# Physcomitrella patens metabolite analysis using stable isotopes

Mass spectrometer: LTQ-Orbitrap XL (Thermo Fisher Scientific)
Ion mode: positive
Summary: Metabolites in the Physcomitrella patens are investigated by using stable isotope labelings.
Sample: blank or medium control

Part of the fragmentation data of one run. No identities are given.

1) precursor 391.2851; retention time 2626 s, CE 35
149.0804 100
167.0757 21
279.0415 26

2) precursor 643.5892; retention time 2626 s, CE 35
235.1969 14
266.8550 17
301.1917 22
334.0933 16
353.1667 13
371.2565 21
377.2001 25
385.8885 19
411.4902 19
413.1460 16
418.9366 33
440.7886 23
445.9260 17
453.1973 13
470.0874 32
531.3442 100
541.0208 24
561.4114 59
593.6202 44
597.0513 21
609.9965 14
615.7882 25
620.1785 34
624.8171 52
625.6334 98
626.3608 20
627.3224 28
633.9264 65

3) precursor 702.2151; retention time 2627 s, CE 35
207.1739 9
223.1716 20
250.9728 5
267.2019 17
281.2115 21
296.7748 13
341.1213 38
355.0649 35
370.8952 52
428.3723 8
429.0467 100
432.3969 5
444.9119 79
451.1783 5
502.7651 8
519.0042 5
589.4538 19
590.6014 4
603.5807 6
665.8653 34
666.7418 39
682.6402 6
683.7287 17
686.3537 4

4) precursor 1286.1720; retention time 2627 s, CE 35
579.3633 15
950.1097 100
1206.4812 38

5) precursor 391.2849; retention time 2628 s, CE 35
149.0789 100
167.0245 23
279.0339 31
369.8455 4

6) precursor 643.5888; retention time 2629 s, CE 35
248.2917 11
255.1245 20
301.8723 11
339.4115 16
351.3233 8
355.8815 17
372.0751 21
405.3036 44
413.2989 6
443.5442 8
445.9293 9
453.3162 28
454.9014 7
489.5481 8
490.3450 11
497.0027 11
529.2911 8
531.4915 50
545.5043 9
555.1596 13
561.6149 10
580.4460 8
583.5768 9
606.9568 25
608.4825 14
615.4442 13
625.4921 100
626.4172 20

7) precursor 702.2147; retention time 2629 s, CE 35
223.1740 10
251.1186 5
265.1276 6
267.1171 12
281.0689 24
341.0718 18
355.1346 39
370.8708 54
419.4161 4
428.9997 100
430.9547 7
444.9467 65
589.5223 35
665.6518 14
666.5980 66
682.7557 13
683.7101 19
685.9981 5

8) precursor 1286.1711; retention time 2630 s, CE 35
966.6956 100

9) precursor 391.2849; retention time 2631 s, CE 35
149.0715 100
167.1012 22
278.8508 32

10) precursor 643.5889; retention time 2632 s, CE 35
232.9545 5
322.9487 9
327.2888 8
340.0637 5
364.8680 19
370.9988 10
371.8912 13
389.1259 5
390.6689 8
427.1120 7
445.7805 5
481.2559 5
511.8046 6
527.7925 5
531.3893 30
543.2796 14
552.8009 5
555.4723 4
563.6884 5
599.4109 10
607.1451 9
607.7796 6
608.4286 11
611.7178 23
619.6212 6
620.8568 16
622.5685 20
625.3853 100

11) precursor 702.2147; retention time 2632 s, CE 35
207.0920 5
223.1042 12
267.1116 25
281.1169 24
296.8386 12
341.1251 31
355.0656 26
370.4178 9
371.0402 41
428.9751 100
431.1987 5
445.0320 64
503.1229 7
518.8995 5
572.2932 4
589.5829 20
650.4041 7
658.2607 4
665.8068 20
666.5796 54
667.2249 4
672.2405 5
683.5740 21
684.5401 13

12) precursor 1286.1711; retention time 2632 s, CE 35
887.2510 100
1160.9268 20
1268.3555 44

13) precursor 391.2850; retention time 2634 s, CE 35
149.0749 100
167.0511 22
279.0943 25

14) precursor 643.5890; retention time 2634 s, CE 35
239.0664 7
243.2492 7
246.2590 7
325.1401 9
339.3852 18
367.3019 8
370.8105 7
372.1463 16
404.3687 12
413.2535 6
429.4352 10
437.5261 10
445.5154 21
471.1171 21
477.9366 6
479.1866 6
482.8087 8
499.7238 14
542.6483 15
545.3872 8
561.2132 11
562.0651 10
583.7899 10
597.7856 31
607.2933 27
608.4744 40
625.3463 100
626.3441 6

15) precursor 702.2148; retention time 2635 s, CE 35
207.0992 5
223.1142 15
250.9293 7
266.9818 16
281.1137 20
314.2917 8
341.0999 24
355.1846 30
370.8790 36
414.8891 5
428.9711 100
444.8893 63
589.3467 21
638.4156 5
650.2816 9
666.3928 82
667.1432 6
683.4485 4
684.1718 9

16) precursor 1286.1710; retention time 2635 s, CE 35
1033.7977 19
1059.1217 39
1242.5867 100
1268.7451 26

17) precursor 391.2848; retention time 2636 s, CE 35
149.0731 100
167.0273 21
260.0575 6
278.2832 4
278.9162 28

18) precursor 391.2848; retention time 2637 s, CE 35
149.0770 100
150.1774 8
166.9832 24
260.1954 8
260.8597 7
278.8715 36
280.1161 5
370.9769 5

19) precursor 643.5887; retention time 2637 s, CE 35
313.1963 10
324.0327 9
361.4152 13
371.7454 8
411.0027 7
469.5496 15
470.7534 13
480.1115 8
482.2350 14
493.3438 16
495.3591 24
531.4190 84
543.7210 9
545.4665 39
554.8812 38
559.2021 13
564.4243 10
576.1135 6
580.2983 10
593.5281 7
596.9898 12
597.9142 13
599.4175 8
611.5189 8
614.8030 14
624.7160 30
625.5717 100
626.2764 6

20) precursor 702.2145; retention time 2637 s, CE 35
207.0852 8
223.0869 13
265.1232 6
267.0400 17
281.1589 23
297.0671 9
324.9080 4
341.1127 35
355.1667 25
370.9782 30
429.0720 100
433.0386 5
444.9534 73
518.7016 6
589.3815 26
603.5081 6
666.2109 58
666.8972 29
683.5189 14
684.6944 8

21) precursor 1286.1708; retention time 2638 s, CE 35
559.6361 49
1228.7993 35
1268.9249 100

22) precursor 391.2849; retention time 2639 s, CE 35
149.0686 100
166.9898 20
259.7297 7
279.0294 27

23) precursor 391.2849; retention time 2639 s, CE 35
149.0841 100
150.0608 10
166.9941 20
278.8677 29
280.0623 7
370.7869 8

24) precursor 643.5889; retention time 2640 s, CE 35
309.3765 20
355.0429 44
371.9183 32
391.3193 15
397.1212 20
398.4323 23
409.0679 16
411.4359 15
420.3203 17
435.5123 24
443.7893 14
455.4093 24
460.3666 26
485.7452 15
513.5208 16
529.9964 21
531.5286 76
554.8628 30
563.4221 16
569.5812 14
578.2488 58
580.4564 15
602.0052 32
607.4764 74
608.5455 17
611.7323 86
625.0468 100
625.7084 22

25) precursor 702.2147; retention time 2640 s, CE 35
207.1143 8
223.1402 17
251.2046 6
266.8774 17
281.0195 18
297.1120 16
324.9496 13
341.0941 36
355.0091 32
371.0062 64
428.4484 15
429.0516 100
444.9672 79
518.8467 7
589.4905 29
613.5020 5
638.5407 5
666.0287 54
666.6712 43
683.1274 10
683.7284 9
684.4047 12

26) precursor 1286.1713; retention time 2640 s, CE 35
722.5445 28
731.0158 41
979.6859 44
1154.1501 100
1268.5205 49

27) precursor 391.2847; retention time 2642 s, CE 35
149.0489 100
167.0190 22
260.3116 11
278.9406 28

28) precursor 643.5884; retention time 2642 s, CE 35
209.1342 11
269.1442 8
295.1418 10
359.0649 9
371.1718 20
375.2404 35
406.4732 16
430.2878 11
441.3773 15
478.4703 9
485.5916 19
497.9034 7
508.9346 11
515.4436 11
531.6130 21
545.4681 11
551.6321 11
554.5474 20
569.2933 9
590.4023 16
593.2867 12
602.1327 9
605.3561 7
606.5292 12
614.9341 10
625.4545 100
626.4467 10
634.3233 19

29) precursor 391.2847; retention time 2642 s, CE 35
149.0390 100
150.1357 10
167.0528 22
278.3093 4
279.0096 35
280.0570 4
370.9508 10

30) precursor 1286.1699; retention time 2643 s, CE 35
1223.6453 100

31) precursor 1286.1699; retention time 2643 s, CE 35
681.4967 17
789.3804 50
805.6115 60
959.1420 50
988.0963 100
1142.1260 30

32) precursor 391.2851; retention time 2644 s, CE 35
149.0464 100
167.0202 23
278.9330 31

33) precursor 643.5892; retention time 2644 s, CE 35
234.8548 14
339.8194 14
355.1279 25
356.1282 31
358.2672 14
363.2297 8
371.9284 23
386.3072 9
395.1552 24
427.1608 19
452.1889 15
457.6613 21
497.1202 10
526.7430 11
531.5522 35
538.1331 8
551.7238 7
555.4023 43
576.1912 18
579.9670 68
583.8596 11
585.4933 13
589.6862 18
597.2739 12
612.4177 12
615.6568 10
625.5110 100
626.3469 16

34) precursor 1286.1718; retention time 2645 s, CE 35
539.6066 15
725.2057 100
1196.6711 71
1269.3048 28

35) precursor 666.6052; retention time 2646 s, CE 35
255.2809 18
295.2043 16
351.3807 15
372.9703 14
409.3090 20
427.3402 14
434.3436 21
453.3380 24
457.2461 37
463.4929 20
471.0455 25
493.3960 16
500.0325 18
501.0355 49
509.3298 12
523.7487 17
526.4571 13
559.8774 15
568.3307 16
602.6116 14
609.7961 93
617.2955 43
620.2590 24
625.5129 35
630.0517 34
631.1273 13
648.2863 100
649.6389 41

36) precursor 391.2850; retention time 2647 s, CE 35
149.0579 100
167.0092 23
260.2003 14
278.8491 32

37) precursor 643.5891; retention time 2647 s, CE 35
223.0249 8
346.3483 12
355.2890 9
356.0771 21
375.0115 15
430.1414 26
446.2980 19
457.4255 17
469.3666 14
480.2960 15
485.1202 15
529.5236 14
531.4185 21
532.6510 15
545.4544 13
555.6064 8
561.4509 15
563.4725 12
580.1378 14
587.4124 11
595.4459 12
596.8343 18
602.2741 10
605.6230 27
624.4229 28
625.4476 100
626.7853 29
641.7979 14

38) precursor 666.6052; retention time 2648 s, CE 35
284.1741 14
290.0432 22
406.2549 18
408.1940 18
409.1915 23
412.3815 42
419.8591 18
444.1310 14
482.9586 19
493.3434 27
500.0462 16
502.1304 25
505.4540 31
509.7372 35
547.8873 32
564.4899 36
598.9861 34
599.6677 15
603.8964 16
606.5672 28
617.5537 17
620.7582 55
625.3663 35
630.2346 65
632.3831 19
634.6220 22
647.8364 100
648.4576 96

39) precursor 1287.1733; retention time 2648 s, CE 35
1250.8658 100

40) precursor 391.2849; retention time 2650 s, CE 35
149.0635 100
167.0313 21
278.8316 34
369.7001 4

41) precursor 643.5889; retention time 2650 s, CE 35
216.9358 8
324.9142 10
371.9753 8
406.9639 7
407.6839 14
408.3268 15
411.4510 8
413.3440 6
415.4006 11
417.1552 13
422.6984 5
431.3848 10
440.4653 6
471.2100 7
493.5955 11
496.1071 15
497.5300 11
531.4687 13
545.1672 24
552.9783 14
571.3334 11
578.4388 8
587.7473 9
599.5214 8
608.4221 5
622.3004 8
625.2522 100
627.1784 7

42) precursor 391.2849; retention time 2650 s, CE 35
149.0578 100
150.1275 10
166.9873 22
259.8509 7
278.8976 31
279.9987 6

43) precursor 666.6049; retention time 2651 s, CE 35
273.2284 20
325.0531 9
343.7130 15
345.3750 10
379.2190 11
387.2419 15
403.7217 8
413.0684 10
426.7552 22
457.9210 9
495.5123 11
501.9982 58
503.0294 25
536.0760 12
552.1467 9
553.5823 34
573.1978 47
574.8181 13
580.2093 8
588.4147 27
607.3295 41
609.7300 51
630.2626 36
630.8685 29
648.2258 100
649.2200 8
650.0941 17
651.0271 10

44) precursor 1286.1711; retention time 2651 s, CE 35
1266.2572 100

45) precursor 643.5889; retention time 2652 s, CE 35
278.7057 13
295.0496 17
329.3702 38
335.2032 22
337.4166 31
349.0720 14
367.3848 13
372.0018 14
395.2968 48
397.0740 22
416.0195 16
429.8080 17
437.5258 48
439.1417 32
445.8323 18
454.2297 15
531.6191 21
537.0756 15
539.3785 14
581.9194 18
583.6719 21
584.9332 32
608.5292 52
609.2266 19
612.1483 24
624.7043 34
625.4921 100
626.3448 29

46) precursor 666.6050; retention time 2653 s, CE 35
362.3732 15
395.9125 12
410.0745 22
428.1708 23
438.6891 10
447.0838 13
453.5513 16
456.4120 18
466.1851 16
501.7646 46
523.7477 15
550.3378 17
554.1617 11
590.8520 21
592.6049 26
603.5324 15
607.2928 19
609.5424 30
621.2011 13
622.8178 12
625.2974 28
631.5067 59
632.5813 21
636.2775 24
647.7952 29
648.5366 100
650.1045 12
651.6431 13

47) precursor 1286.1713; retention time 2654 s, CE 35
910.5917 81
958.2445 100
1052.4229 59
1157.9102 65
1214.9570 92

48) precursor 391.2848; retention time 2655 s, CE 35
149.0846 100
167.0253 23
278.8601 34

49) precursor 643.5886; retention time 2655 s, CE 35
209.2580 12
356.1503 16
391.0936 8
392.6656 8
415.3918 13
418.8030 16
424.6709 17
430.0646 13
431.0066 10
453.0452 11
471.4510 8
498.4236 22
504.2837 11
530.0889 10
544.6415 11
545.7143 12
551.3658 47
580.5936 9
581.9146 17
583.5512 11
585.5697 10
593.1306 8
594.2166 10
596.7327 8
598.0410 8
607.4913 38
609.3300 12
625.2946 100

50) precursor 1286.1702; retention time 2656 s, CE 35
476.5413 40
703.1611 24
1013.9468 100

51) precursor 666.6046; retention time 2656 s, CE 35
315.2228 18
337.3884 15
361.0561 20
375.3011 18
423.3216 17
440.4142 23
455.2435 21
457.3077 30
499.7316 26
501.3435 21
528.7233 11
545.0798 18
553.4999 16
554.8329 85
568.2693 10
585.0223 11
603.7446 16
609.9785 14
610.5936 46
620.3153 32
621.3488 14
625.1692 48
630.4490 28
632.3768 12
635.5139 10
647.0997 18
648.2552 100
651.5576 53
